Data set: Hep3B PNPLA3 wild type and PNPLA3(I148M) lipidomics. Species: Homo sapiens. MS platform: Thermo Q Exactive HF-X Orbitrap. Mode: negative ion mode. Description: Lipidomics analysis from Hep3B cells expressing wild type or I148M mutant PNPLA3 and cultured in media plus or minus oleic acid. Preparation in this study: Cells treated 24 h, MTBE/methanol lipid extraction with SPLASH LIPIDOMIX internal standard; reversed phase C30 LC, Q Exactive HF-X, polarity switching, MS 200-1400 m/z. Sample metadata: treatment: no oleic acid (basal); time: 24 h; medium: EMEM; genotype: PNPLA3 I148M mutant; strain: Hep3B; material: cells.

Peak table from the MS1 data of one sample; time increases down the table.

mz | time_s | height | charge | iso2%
410.9517 | 1211 | 5.4e4 | - | -
243.1601 | 1211 | 4.3e4 | - | -
520.8867 | 1211 | 4.2e4 | - | -
453.9261 | 1211 | 3.9e4 | - | -
444.8916 | 1211 | 3.5e4 | - | -
420.9057 | 1211 | 3.4e4 | - | -
394.8921 | 1211 | 4.5e4 | - | -
318.9520 | 1211 | 3.6e4 | - | -
332.9220 | 1212 | 1.6e5 | - | -
386.9397 | 1212 | 7.2e4 | - | -
268.9544 | 1212 | 4.6e4 | - | -
280.9664 | 1212 | 4.3e4 | - | -
210.9687 | 1212 | 3.7e4 | - | -
225.8969 | 1212 | 3.7e4 | - | -
285.9088 | 1212 | 3.6e4 | - | -
404.9292 | 1213 | 1.2e5 | - | -
371.9011 | 1213 | 6.8e4 | - | -
266.9323 | 1213 | 4.7e4 | - | -
396.9677 | 1213 | 4.6e4 | - | -
260.9159 | 1213 | 4.2e4 | - | -
462.8801 | 1213 | 3.7e4 | - | -
226.9659 | 1214 | 2.5e5 | 1 | -
248.9798 | 1214 | 1.0e5 | - | -
248.9361 | 1214 | 8.5e4 | - | -
207.0884 | 1214 | 6.4e4 | - | -
328.9035 | 1214 | 4.9e4 | - | -
372.9016 | 1214 | 4.8e4 | - | -
328.9804 | 1214 | 4.4e4 | - | -
429.1505 | 1214 | 4.2e4 | - | -
302.8307 | 1214 | 4.2e4 | - | -
251.0922 | 1214 | 3.6e4 | - | -
530.8676 | 1214 | 3.5e4 | - | -
249.0325 | 1215 | 2.3e5 | - | -
362.9412 | 1215 | 1.2e5 | - | -
875.7348 | 1215 | 1.0e5 | - | -
357.0113 | 1215 | 5.6e4 | - | -
330.9934 | 1215 | 5.0e4 | - | -
225.0072 | 1215 | 4.8e4 | - | -
849.7182 | 1215 | 4.7e4 | - | -
901.7507 | 1215 | 4.7e4 | - | -
396.8907 | 1215 | 4.1e4 | - | -
299.2592 | 1215 | 3.9e4 | - | -
248.9450 | 1216 | 3.1e5 | - | -
248.8879 | 1216 | 2.4e5 | - | -
348.9540 | 1216 | 1.4e5 | - | -
247.8200 | 1216 | 1.2e5 | - | -
211.0972 | 1216 | 6.5e4 | - | -
298.9573 | 1216 | 6.1e4 | - | -
371.0447 | 1216 | 6.0e4 | - | -
529.4719 | 1216 | 4.3e4 | - | -
224.9988 | 1216 | 4.0e4 | - | -
248.9750 | 1217 | 2.0e5 | - | -
300.9751 | 1217 | 1.9e5 | - | -
334.9972 | 1217 | 1.7e5 | - | -
250.1084 | 1217 | 1.3e5 | - | -
248.9927 | 1217 | 8.7e4 | - | -
336.9418 | 1217 | 7.5e4 | - | -
248.9321 | 1217 | 7.0e4 | - | -
232.9144 | 1217 | 4.3e4 | - | -
306.9190 | 1218 | 2.0e5 | - | -
248.8849 | 1218 | 1.6e5 | - | -
214.4884 | 1218 | 1.0e5 | - | -
240.9286 | 1218 | 5.8e4 | - | -
430.9284 | 1218 | 5.8e4 | - | -
226.9847 | 1218 | 4.2e4 | - | -
440.8890 | 1218 | 4.1e4 | - | -
446.9058 | 1219 | 2.1e5 | - | -
286.0269 | 1219 | 2.0e5 | - | -
249.0293 | 1219 | 1.7e5 | - | -
400.9093 | 1219 | 1.6e5 | - | -
607.6038 | 1219 | 1.5e5 | - | -
513.4517 | 1219 | 1.0e5 | - | -
468.8965 | 1219 | 1.0e5 | - | -
308.9160 | 1219 | 6.5e4 | - | -
265.9506 | 1219 | 5.2e4 | - | -
472.9171 | 1219 | 4.9e4 | - | -
761.6049 | 1219 | 4.4e4 | - | -
249.2050 | 1219 | 4.3e4 | - | -
470.9719 | 1219 | 1.1e5 | - | -
333.9381 | 1219 | 1.0e5 | - | -
367.9606 | 1219 | 6.9e4 | - | -
668.6266 | 1219 | 5.3e4 | - | -
300.9020 | 1219 | 4.9e4 | - | -
248.7124 | 1219 | 4.8e4 | - | -
312.8880 | 1219 | 4.5e4 | - | -
398.3719 | 1219 | 3.4e4 | - | -
387.1023 | 1219 | 3.4e4 | - | -
748.6191 | 1220 | 4.7e4 | - | -
566.9019 | 1220 | 4.3e4 | - | -
1434.0329 | 1220 | 3.8e4 | - | -
645.1510 | 1220 | 3.6e4 | - | -
1459.0423 | 1220 | 3.6e4 | - | -
485.4198 | 1221 | 1.1e5 | - | -
442.8939 | 1221 | 1.1e5 | - | -
488.8933 | 1221 | 5.1e4 | - | -
1407.0127 | 1221 | 3.9e4 | - | -
299.2591 | 1221 | 3.8e4 | - | -
364.8795 | 1222 | 5.1e4 | - | -
444.8910 | 1222 | 4.4e4 | - | -
637.5904 | 1222 | 4.1e4 | - | -
1432.0245 | 1223 | 8.9e4 | 1 | -
572.9244 | 1223 | 5.5e4 | - | -
546.9268 | 1223 | 3.8e4 | - | -
813.5978 | 1224 | 2.4e5 | 1 | 20
735.5817 | 1224 | 1.7e5 | - | -
797.6027 | 1224 | 1.3e5 | 1 | 19
762.6017 | 1224 | 9.4e4 | - | -
650.8685 | 1224 | 3.7e4 | - | -
229.1080 | 1224 | 3.4e4 | - | -
1017.8378 | 1224 | 3.4e4 | - | -
859.5878 | 1225 | 9.5e4 | 1 | -
793.6297 | 1225 | 9.4e4 | - | -
223.0282 | 1225 | 4.1e4 | - | -
719.5863 | 1226 | 6.0e4 | - | -
738.5827 | 1226 | 4.1e4 | - | -
714.6239 | 1226 | 3.9e4 | - | -
462.3227 | 1226 | 3.7e4 | - | -
646.8566 | 1227 | 4.3e4 | - | -
773.6421 | 1227 | 3.5e4 | - | -
843.5930 | 1227 | 3.5e4 | - | -
639.5934 | 1228 | 1.3e5 | 1 | -
248.9690 | 1228 | 8.0e4 | - | -
410.9515 | 1228 | 6.9e4 | - | -
757.6462 | 1228 | 5.4e4 | - | -
724.8731 | 1228 | 4.7e4 | - | -
505.9394 | 1228 | 4.0e4 | - | -
352.9880 | 1228 | 5.6e4 | - | -
583.5302 | 1229 | 2.5e5 | - | -
636.6384 | 1229 | 6.4e4 | - | -
532.9425 | 1229 | 4.4e4 | - | -
514.8930 | 1230 | 1.4e5 | - | -
538.9596 | 1230 | 9.7e4 | - | -
578.8690 | 1230 | 6.1e4 | - | -
556.8806 | 1230 | 5.8e4 | - | -
469.9132 | 1230 | 5.5e4 | - | -
436.8770 | 1230 | 5.3e4 | - | -
504.9365 | 1231 | 3.0e5 | - | -
248.8876 | 1231 | 1.6e5 | - | -
273.9804 | 1231 | 6.7e4 | - | -
248.9842 | 1231 | 5.3e4 | - | -
723.6858 | 1231 | 5.1e4 | - | -
374.9066 | 1232 | 1.4e5 | - | -
667.6242 | 1232 | 9.6e4 | - | -
510.8814 | 1232 | 8.1e4 | - | -
271.2282 | 1232 | 5.2e4 | - | -
570.5175 | 1232 | 4.8e4 | - | -
744.5980 | 1232 | 4.7e4 | - | -
248.7128 | 1232 | 4.7e4 | - | -
588.8977 | 1233 | 1.6e5 | - | -
369.9648 | 1233 | 4.8e4 | - | -
226.9109 | 1233 | 4.2e4 | - | -
600.9304 | 1233 | 3.8e4 | - | -
464.9550 | 1234 | 4.9e4 | - | -
460.9432 | 1234 | 4.2e4 | - | -
300.9199 | 1234 | 3.7e4 | - | -
604.8718 | 1235 | 6.3e4 | - | -
606.9475 | 1235 | 5.6e4 | - | -
297.1622 | 1235 | 4.2e4 | - | -
688.9571 | 1235 | 3.4e4 | - | -
656.8853 | 1235 | 1.8e5 | - | -
274.9767 | 1236 | 2.3e5 | - | -
436.9494 | 1236 | 1.1e5 | - | -
715.6133 | 1236 | 5.6e4 | - | -
672.8596 | 1236 | 5.3e4 | - | -
624.8684 | 1236 | 4.9e4 | - | -
514.4544 | 1236 | 4.5e4 | - | -
956.8646 | 1236 | 4.0e4 | - | -
326.1875 | 1236 | 3.8e4 | - | -
930.8475 | 1236 | 3.7e4 | - | -
536.8841 | 1237 | 1.8e5 | - | -
621.6193 | 1237 | 1.6e5 | - | -
582.8804 | 1237 | 8.9e4 | - | -
296.8929 | 1237 | 8.6e4 | - | -
522.9143 | 1237 | 6.9e4 | - | -
674.9350 | 1237 | 5.6e4 | - | -
295.9516 | 1237 | 5.0e4 | - | -
540.9051 | 1237 | 4.4e4 | - | -
763.6048 | 1237 | 4.2e4 | - | -
635.6350 | 1238 | 1.1e5 | - | -
401.9255 | 1238 | 6.1e4 | - | -
277.1446 | 1238 | 3.9e4 | - | -
625.5770 | 1239 | 3.7e4 | - | -
248.9888 | 1241 | 6.6e4 | - | -
398.3722 | 1241 | 4.1e4 | - | -
210.9985 | 1241 | 4.0e4 | - | -
929.7816 | 1242 | 1.2e5 | 1 | -
248.9361 | 1242 | 8.3e4 | - | -
486.0030 | 1242 | 3.8e4 | - | -
953.7815 | 1243 | 6.3e4 | 1 | -
285.9088 | 1243 | 4.6e4 | - | -
927.7667 | 1243 | 4.5e4 | - | -
225.0074 | 1243 | 7.8e4 | - | -
429.1506 | 1243 | 5.5e4 | - | -
268.9544 | 1243 | 4.4e4 | - | -
299.0264 | 1243 | 4.2e4 | - | -
228.9635 | 1243 | 3.9e4 | - | -
239.0923 | 1244 | 7.4e4 | - | -
288.9364 | 1244 | 3.7e4 | - | -
404.9293 | 1245 | 8.3e4 | - | -
336.9417 | 1245 | 6.4e4 | - | -
303.9136 | 1245 | 5.6e4 | - | -
225.8969 | 1245 | 3.5e4 | - | -
297.2435 | 1246 | 3.4e4 | - | -
851.7345 | 1247 | 7.9e4 | - | -
359.0708 | 1247 | 7.4e4 | - | -
330.9935 | 1247 | 4.6e4 | - | -
260.9160 | 1247 | 3.4e4 | - | -
204.9700 | 1248 | 1.8e5 | - | -
247.8200 | 1248 | 1.3e5 | - | -
250.1084 | 1248 | 1.3e5 | - | -
356.1441 | 1248 | 4.4e4 | - | -
372.9020 | 1248 | 4.0e4 | - | -
486.4230 | 1248 | 3.9e4 | - | -
280.9665 | 1248 | 3.6e4 | - | -
387.1024 | 1248 | 3.6e4 | - | -
226.9848 | 1248 | 3.6e4 | - | -
401.0829 | 1249 | 4.1e4 | - | -
462.8802 | 1249 | 3.9e4 | - | -
506.9817 | 1250 | 5.8e4 | - | -
647.4661 | 1250 | 3.4e4 | - | -
280.8984 | 1251 | 7.2e4 | - | -
469.9131 | 1251 | 5.4e4 | - | -
458.8679 | 1251 | 4.6e4 | - | -
311.2231 | 1251 | 3.7e4 | - | -
582.8807 | 1251 | 7.8e4 | - | -
556.8807 | 1251 | 6.0e4 | - | -
454.9267 | 1251 | 3.5e4 | - | -
762.6012 | 1252 | 8.9e4 | - | -
537.9014 | 1252 | 3.4e4 | - | -
248.9692 | 1253 | 7.5e4 | - | -
668.6272 | 1253 | 5.7e4 | - | -
532.9428 | 1253 | 4.3e4 | - | -
460.9436 | 1253 | 3.7e4 | - | -
656.8853 | 1254 | 1.8e5 | - | -
572.9247 | 1254 | 5.9e4 | - | -
624.8681 | 1254 | 5.7e4 | - | -
674.9347 | 1254 | 5.3e4 | - | -
453.9261 | 1254 | 4.6e4 | - | -
692.8562 | 1254 | 4.3e4 | - | -
505.9398 | 1254 | 3.9e4 | - | -
442.8942 | 1255 | 1.2e5 | - | -
500.4387 | 1255 | 1.1e5 | - | -
510.8813 | 1255 | 9.0e4 | - | -
646.8569 | 1255 | 4.5e4 | - | -
557.5028 | 1255 | 3.7e4 | - | -
274.0878 | 1256 | 3.9e4 | - | -
498.9163 | 1256 | 3.8e4 | - | -
1007.8976 | 1257 | 4.1e4 | 1 | -
720.5902 | 1257 | 3.7e4 | - | -
773.6424 | 1257 | 3.5e4 | - | -
520.8879 | 1257 | 3.4e4 | - | -
514.8932 | 1258 | 1.2e5 | - | -
546.9268 | 1258 | 4.7e4 | - | -
313.2385 | 1258 | 4.6e4 | - | -
696.6581 | 1258 | 4.0e4 | - | -
738.5827 | 1258 | 3.9e4 | - | -
596.9187 | 1258 | 3.9e4 | - | -
714.6238 | 1258 | 3.8e4 | - | -
391.8967 | 1258 | 3.7e4 | - | -
249.9561 | 1258 | 3.5e4 | - | -
273.9805 | 1259 | 7.0e4 | - | -
214.4904 | 1259 | 5.9e4 | - | -
368.8895 | 1259 | 5.3e4 | - | -
444.8913 | 1259 | 4.2e4 | - | -
553.5022 | 1259 | 3.6e4 | - | -
526.8550 | 1259 | 3.5e4 | - | -
588.8977 | 1259 | 1.8e5 | - | -
369.9648 | 1259 | 5.1e4 | - | -
392.9563 | 1259 | 4.6e4 | - | -
512.8791 | 1260 | 4.7e4 | - | -
265.1477 | 1260 | 4.1e4 | - | -
566.9025 | 1260 | 4.1e4 | - | -
540.9056 | 1260 | 3.6e4 | - | -
299.9799 | 1260 | 3.6e4 | - | -
249.0367 | 1261 | 9.2e4 | - | -
248.9798 | 1261 | 6.0e4 | - | -
248.9317 | 1261 | 5.0e4 | - | -
239.1289 | 1261 | 3.6e4 | - | -
482.3360 | 1261 | 3.6e4 | - | -
735.5819 | 1262 | 1.8e5 | - | -
715.6136 | 1262 | 6.9e4 | - | -
763.6050 | 1262 | 6.1e4 | - | -
604.8719 | 1262 | 5.5e4 | - | -
672.8601 | 1262 | 5.3e4 | - | -
797.6025 | 1263 | 1.3e5 | 1 | -
859.5880 | 1263 | 9.7e4 | 1 | -
958.8800 | 1263 | 6.5e4 | 1 | -
724.8730 | 1263 | 4.7e4 | - | -
740.8471 | 1263 | 3.8e4 | - | -
751.7169 | 1263 | 3.6e4 | - | -
813.5981 | 1264 | 2.8e5 | 1 | 17
793.6293 | 1264 | 1.0e5 | 1 | -
578.8691 | 1264 | 7.3e4 | - | -
364.8797 | 1264 | 5.3e4 | - | -
757.6467 | 1264 | 4.5e4 | - | -
210.9161 | 1264 | 3.7e4 | - | -
410.9516 | 1265 | 7.2e4 | - | -
582.5310 | 1265 | 5.7e4 | - | -
542.4864 | 1265 | 4.7e4 | - | -
843.5935 | 1265 | 4.3e4 | 1 | -
462.3231 | 1265 | 4.2e4 | - | -
300.0967 | 1265 | 3.7e4 | - | -
770.9610 | 1265 | 3.4e4 | - | -
736.5854 | 1267 | 8.9e4 | - | -
471.4041 | 1267 | 5.9e4 | - | -
728.6039 | 1267 | 3.8e4 | - | -
537.9014 | 1267 | 3.6e4 | - | -
606.9474 | 1267 | 5.9e4 | - | -
541.4639 | 1267 | 4.1e4 | - | -
274.9767 | 1268 | 2.3e5 | - | -
556.5018 | 1268 | 1.5e5 | - | -
597.5462 | 1268 | 6.5e4 | - | -
932.8654 | 1268 | 6.4e4 | - | -
640.9115 | 1268 | 5.6e4 | - | -
352.9878 | 1268 | 5.3e4 | - | -
514.4547 | 1268 | 4.7e4 | - | -
486.0030 | 1268 | 4.3e4 | - | -
503.9360 | 1268 | 3.5e4 | - | -
536.8841 | 1269 | 1.9e5 | - | -
446.9058 | 1269 | 1.8e5 | - | -
248.8912 | 1269 | 1.8e5 | - | -
400.9093 | 1269 | 1.5e5 | - | -
538.9596 | 1269 | 1.1e5 | - | -
667.6243 | 1269 | 9.8e4 | - | -
612.5644 | 1269 | 8.6e4 | - | -
569.5143 | 1269 | 6.4e4 | - | -
231.9854 | 1269 | 5.6e4 | - | -
297.0591 | 1269 | 4.8e4 | - | -
324.9686 | 1269 | 4.3e4 | - | -
260.9163 | 1269 | 3.5e4 | - | -
248.9795 | 1270 | 1.1e5 | - | -
214.4872 | 1270 | 8.5e4 | - | -
520.8868 | 1270 | 4.2e4 | - | -
249.0332 | 1271 | 2.2e5 | - | -
248.8838 | 1271 | 1.4e5 | - | -
248.9363 | 1271 | 8.7e4 | - | -
248.9931 | 1271 | 6.2e4 | - | -
285.2069 | 1271 | 5.0e4 | - | -
328.9803 | 1271 | 4.1e4 | - | -
300.9023 | 1271 | 4.1e4 | - | -
931.7979 | 1272 | 1.3e5 | 1 | -
362.9411 | 1272 | 1.0e5 | 1 | -
387.1024 | 1272 | 4.6e4 | - | -
225.8969 | 1272 | 4.2e4 | - | -
330.9933 | 1272 | 3.7e4 | - | -
267.0100 | 1273 | 1.7e5 | - | -
336.9416 | 1273 | 6.8e4 | - | -
225.0073 | 1273 | 4.9e4 | - | -
905.7820 | 1274 | 2.4e5 | 1 | 20
248.9750 | 1274 | 1.6e5 | - | -
429.1506 | 1274 | 4.8e4 | - | -
268.9545 | 1274 | 4.2e4 | - | -
215.0047 | 1274 | 4.0e4 | - | -
359.0708 | 1274 | 7.4e4 | - | -
248.9845 | 1274 | 7.2e4 | - | -
356.1440 | 1274 | 4.4e4 | - | -
460.1185 | 1274 | 3.8e4 | - | -
265.9376 | 1274 | 3.7e4 | - | -
317.9652 | 1274 | 3.6e4 | - | -
375.0672 | 1274 | 3.6e4 | - | -
879.7662 | 1275 | 1.4e5 | 1 | -
318.9517 | 1275 | 3.5e4 | - | -
317.9513 | 1276 | 8.0e4 | - | -
248.9797 | 1276 | 7.3e4 | - | -
371.9011 | 1276 | 7.1e4 | - | -
439.8885 | 1276 | 4.3e4 | - | -
328.9035 | 1276 | 3.4e4 | - | -
238.9316 | 1277 | 1.6e5 | - | -
308.9161 | 1277 | 8.9e4 | - | -
404.9294 | 1277 | 6.8e4 | - | -
464.9550 | 1277 | 4.7e4 | - | -
436.8767 | 1277 | 4.0e4 | - | -
324.9684 | 1277 | 3.9e4 | - | -
503.8814 | 1277 | 3.5e4 | - | -
280.8984 | 1278 | 6.8e4 | - | -
556.8808 | 1278 | 4.8e4 | - | -
486.9463 | 1278 | 4.6e4 | - | -
373.0499 | 1278 | 4.4e4 | - | -
298.8874 | 1278 | 3.5e4 | - | -
510.8814 | 1279 | 8.2e4 | - | -
401.9255 | 1279 | 6.2e4 | - | -
488.8930 | 1279 | 4.1e4 | - | -
588.8978 | 1280 | 1.9e5 | - | -
578.8692 | 1280 | 7.8e4 | - | -
376.9037 | 1280 | 5.7e4 | - | -
646.8566 | 1280 | 4.8e4 | - | -
312.8882 | 1280 | 3.6e4 | - | -
528.9311 | 1280 | 3.5e4 | - | -
202.9392 | 1281 | 8.1e4 | - | -
248.9694 | 1282 | 7.5e4 | - | -
624.8687 | 1282 | 4.3e4 | - | -
295.9513 | 1283 | 4.8e4 | - | -
794.6326 | 1283 | 4.7e4 | - | -
742.9229 | 1283 | 4.0e4 | - | -
735.5819 | 1284 | 1.9e5 | - | -
815.6050 | 1284 | 5.8e4 | - | -
714.8443 | 1284 | 4.1e4 | - | -
640.9115 | 1284 | 4.2e4 | - | -
762.6014 | 1285 | 1.0e5 | - | -
737.5802 | 1285 | 7.9e4 | - | -
